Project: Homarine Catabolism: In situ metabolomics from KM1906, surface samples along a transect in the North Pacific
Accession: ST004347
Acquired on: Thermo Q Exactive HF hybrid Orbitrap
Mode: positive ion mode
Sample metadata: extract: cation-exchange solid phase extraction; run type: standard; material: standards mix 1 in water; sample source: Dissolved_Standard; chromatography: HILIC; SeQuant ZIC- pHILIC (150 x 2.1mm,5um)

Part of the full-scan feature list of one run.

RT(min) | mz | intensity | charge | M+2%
0.16 | 107.967 | 1.5e5 | - | -
0.16 | 438.193 | 1.4e5 | - | -
0.17 | 324.077 | 6.6e5 | 1 | -
0.17 | 397.167 | 3.5e5 | - | -
0.19 | 130.159 | 6.9e5 | 1 | -
0.19 | 339.265 | 4.0e5 | - | -
0.19 | 520.356 | 2.5e5 | 1 | -
0.20 | 194.085 | 3.3e5 | - | -
0.20 | 136.022 | 1.1e5 | - | -
0.26 | 269.035 | 4.0e5 | 1 | -
0.26 | 62.983 | 1.2e5 | - | -
0.28 | 286.118 | 1.3e5 | - | -
0.30 | 341.104 | 9.0e5 | - | -
0.31 | 296.046 | 4.4e6 | 1 | -
0.36 | 125.071 | 1.9e5 | 1 | -
0.41 | 100.076 | 2.6e5 | 1 | -
0.42 | 84.064 | 1.3e5 | - | -
0.50 | 98.097 | 2.2e5 | - | -
0.55 | 130.159 | 6.7e5 | - | -
0.68 | 125.071 | 1.8e5 | - | -
0.68 | 95.025 | 1.4e5 | - | -
0.71 | 85.077 | 1.9e5 | - | -
0.79 | 98.097 | 1.7e5 | - | -
0.96 | 84.064 | 1.6e5 | - | -
0.96 | 86.061 | 1.3e5 | - | -
1.10 | 125.071 | 1.9e5 | - | -
1.12 | 84.064 | 1.5e5 | - | -
1.29 | 85.077 | 1.3e5 | - | -
1.30 | 125.071 | 1.7e5 | - | -
1.37 | 130.159 | 4.9e5 | - | -
1.45 | 564.143 | 2.3e5 | 1 | 22
1.45 | 592.175 | 2.0e5 | 1 | 20
1.55 | 460.150 | 1.6e6 | 1 | 13
1.55 | 437.074 | 5.7e5 | 1 | 13
1.55 | 356.156 | 1.8e5 | 1 | -
1.57 | 432.119 | 1.8e6 | 1 | 13
1.57 | 432.239 | 3.7e5 | 1 | 3
1.57 | 404.207 | 3.4e5 | 1 | 4
1.57 | 415.092 | 1.3e5 | 1 | 9
1.57 | 459.056 | 1.2e5 | 1 | 18
1.59 | 387.181 | 2.3e5 | 1 | -
1.68 | 367.095 | 2.5e6 | - | -
1.68 | 309.041 | 9.9e5 | - | -
1.68 | 60.065 | 2.6e5 | - | -
1.68 | 69.045 | 2.6e5 | - | -
1.68 | 354.099 | 2.6e5 | - | -
1.68 | 73.077 | 1.9e5 | - | -
1.74 | 260.165 | 1.1e6 | 1 | -
1.80 | 180.102 | 7.0e5 | 1 | -
1.80 | 146.118 | 4.8e5 | - | -
1.80 | 120.081 | 3.7e5 | 1 | -
1.83 | 75.101 | 2.0e5 | - | -
1.85 | 164.074 | 5.9e5 | 1 | 4
1.88 | 328.125 | 5.4e5 | 1 | 9
1.88 | 327.031 | 3.0e5 | 1 | 10
1.90 | 305.049 | 1.6e6 | 1 | 8
1.90 | 300.094 | 1.2e5 | - | -
1.91 | 172.133 | 3.4e5 | 1 | -
1.99 | 151.043 | 7.7e6 | 1 | 5
1.99 | 87.045 | 2.7e6 | 1 | -
1.99 | 119.017 | 6.9e5 | 1 | 4
1.99 | 196.101 | 5.1e5 | 1 | 6
2.04 | 196.097 | 3.5e5 | 1 | -
2.05 | 80.050 | 3.5e5 | 1 | -
2.05 | 100.076 | 2.7e5 | - | -
2.08 | 144.102 | 2.0e5 | 1 | -
2.08 | 367.095 | 1.2e5 | - | -
2.12 | 102.092 | 4.1e5 | 1 | -
2.12 | 131.118 | 3.3e5 | - | -
2.15 | 195.123 | 1.7e5 | 1 | -
2.23 | 70.066 | 4.1e5 | - | -
2.23 | 202.180 | 2.6e5 | 1 | -
2.24 | 118.032 | 5.2e6 | 1 | 5
2.24 | 90.038 | 2.4e6 | 1 | 5
2.24 | 130.087 | 2.1e6 | 1 | -
2.24 | 159.059 | 1.6e5 | - | -
2.26 | 247.167 | 5.4e6 | 1 | 1
2.26 | 124.087 | 2.5e6 | 1 | -
2.26 | 239.139 | 1.7e6 | 1 | -
2.26 | 284.197 | 1.2e6 | 1 | -
2.26 | 151.097 | 1.8e5 | - | -
2.26 | 165.114 | 1.7e5 | - | -
2.26 | 192.991 | 1.5e5 | - | -
2.26 | 261.121 | 1.3e5 | - | -
2.27 | 318.166 | 2.0e5 | 1 | -
2.29 | 87.092 | 5.1e5 | - | -
2.30 | 86.061 | 1.5e5 | - | -
2.32 | 298.097 | 3.8e6 | 1 | 4
2.32 | 104.071 | 1.4e6 | 1 | -
2.32 | 128.954 | 4.6e5 | - | -
2.32 | 125.071 | 3.7e5 | 1 | -
2.32 | 136.062 | 3.1e5 | 1 | -
2.32 | 225.208 | 1.4e5 | - | -
2.32 | 62.983 | 1.3e5 | - | -
2.33 | 204.087 | 2.2e5 | 1 | -
2.40 | 131.118 | 2.9e5 | - | -
2.55 | 144.982 | 3.4e5 | 1 | 46
2.55 | 268.104 | 1.2e5 | - | -
2.57 | 223.046 | 1.6e5 | - | -
2.61 | 286.070 | 1.2e5 | - | -
2.64 | 287.062 | 2.9e5 | 1 | -
2.66 | 476.168 | 1.3e5 | 1 | -
2.68 | 265.080 | 4.2e5 | 1 | -
2.74 | 127.051 | 5.2e5 | 1 | -
2.75 | 367.094 | 4.1e5 | - | -
2.75 | 309.041 | 2.7e5 | - | -
2.75 | 89.108 | 2.0e5 | - | -
2.77 | 112.062 | 2.0e5 | - | -
2.77 | 119.069 | 1.6e5 | - | -
2.81 | 131.118 | 2.6e5 | - | -
2.81 | 182.165 | 1.7e5 | - | -
2.83 | 89.108 | 2.1e5 | - | -
3.03 | 170.093 | 1.7e5 | - | -
3.08 | 131.118 | 2.3e5 | - | -
3.20 | 87.092 | 3.1e5 | - | -
3.20 | 131.118 | 2.3e5 | - | -
3.25 | 146.081 | 3.3e5 | - | -
3.31 | 89.108 | 2.0e5 | 1 | -
3.33 | 190.045 | 1.5e5 | - | -
3.47 | 125.071 | 2.0e5 | - | -
3.70 | 131.118 | 2.2e5 | - | -
3.73 | 190.071 | 2.1e5 | - | -
3.99 | 128.954 | 3.1e5 | - | -
4.13 | 111.092 | 5.6e5 | - | -
4.13 | 84.064 | 1.9e5 | - | -
4.13 | 64.017 | 1.2e5 | - | -
4.15 | 367.094 | 2.3e5 | - | -
4.28 | 124.087 | 5.6e5 | - | -
4.33 | 111.092 | 5.7e5 | - | -
4.33 | 130.159 | 5.2e5 | - | -
4.37 | 124.087 | 5.6e5 | - | -
4.42 | 124.087 | 5.6e5 | - | -
4.43 | 88.076 | 6.8e5 | - | -
4.49 | 128.954 | 3.7e5 | - | -
4.57 | 104.071 | 8.1e5 | - | -
4.60 | 131.118 | 2.4e5 | - | -
4.61 | 232.154 | 1.1e8 | 1 | -
4.61 | 85.029 | 4.5e5 | - | -
4.61 | 173.081 | 3.0e5 | - | -
4.63 | 144.102 | 1.6e5 | - | -
4.66 | 233.152 | 5.0e5 | - | -
4.70 | 386.043 | 5.3e5 | - | -
4.70 | 431.101 | 4.5e5 | - | -
4.70 | 521.098 | 1.3e5 | - | -
4.72 | 119.036 | 3.5e5 | - | -
4.73 | 104.071 | 7.5e5 | - | -
4.73 | 81.045 | 1.2e5 | - | -
4.75 | 318.166 | 1.3e5 | - | -
4.78 | 137.059 | 1.1e6 | 1 | -
4.79 | 136.062 | 5.6e7 | 1 | -
4.79 | 177.088 | 1.3e5 | - | -
4.91 | 249.121 | 7.5e5 | - | -
4.91 | 176.030 | 1.9e5 | - | -
4.91 | 95.025 | 1.6e5 | - | -
4.98 | 115.064 | 6.1e5 | 1 | -
5.02 | 113.108 | 2.2e6 | - | -
5.02 | 111.092 | 2.0e6 | 1 | -
5.02 | 247.167 | 2.0e6 | - | -
5.02 | 139.123 | 1.9e6 | 1 | -
5.02 | 87.092 | 1.0e6 | - | -
5.02 | 124.087 | 9.3e5 | - | -
5.02 | 115.123 | 6.3e5 | 1 | -
5.02 | 309.041 | 4.7e5 | - | -
5.02 | 167.154 | 2.9e5 | - | -
5.02 | 97.077 | 1.9e5 | - | -
5.02 | 274.274 | 1.1e5 | - | -
5.04 | 96.081 | 5.0e5 | - | -
5.04 | 75.100 | 2.0e5 | - | -
5.04 | 60.065 | 1.6e5 | - | -
5.04 | 172.120 | 1.5e5 | - | -
5.14 | 115.064 | 7.5e5 | - | -
5.14 | 132.066 | 2.3e5 | - | -
5.16 | 114.067 | 6.3e7 | 1 | -
5.16 | 227.125 | 3.4e6 | 1 | -
5.17 | 364.047 | 3.0e5 | - | -
5.17 | 409.105 | 1.6e5 | - | -
5.17 | 249.107 | 1.5e5 | - | -
5.19 | 92.037 | 9.4e5 | 1 | -
5.24 | 136.048 | 7.5e5 | - | -
5.24 | 111.092 | 5.2e5 | - | -
5.42 | 112.062 | 1.3e5 | - | -
5.59 | 87.092 | 2.4e5 | - | -
5.62 | 88.076 | 6.6e5 | - | -
5.62 | 70.066 | 3.7e5 | - | -
5.64 | 86.061 | 1.3e5 | - | -
5.71 | 111.092 | 6.4e5 | - | -
5.76 | 98.097 | 1.3e5 | - | -
5.82 | 60.082 | 1.2e6 | - | -
5.82 | 84.064 | 1.7e5 | - | -
5.83 | 272.970 | 1.6e5 | - | -
5.92 | 61.040 | 2.0e6 | 1 | -
5.94 | 96.081 | 5.0e5 | - | -
5.97 | 103.055 | 3.8e5 | - | -
6.05 | 207.124 | 3.1e5 | - | -
6.06 | 103.055 | 4.3e5 | - | -
6.06 | 210.050 | 3.9e5 | - | -
6.06 | 85.029 | 2.4e5 | - | -
6.08 | 218.139 | 3.8e7 | 1 | 1
6.08 | 166.086 | 5.7e6 | 1 | 1
6.08 | 120.081 | 4.1e6 | 1 | -
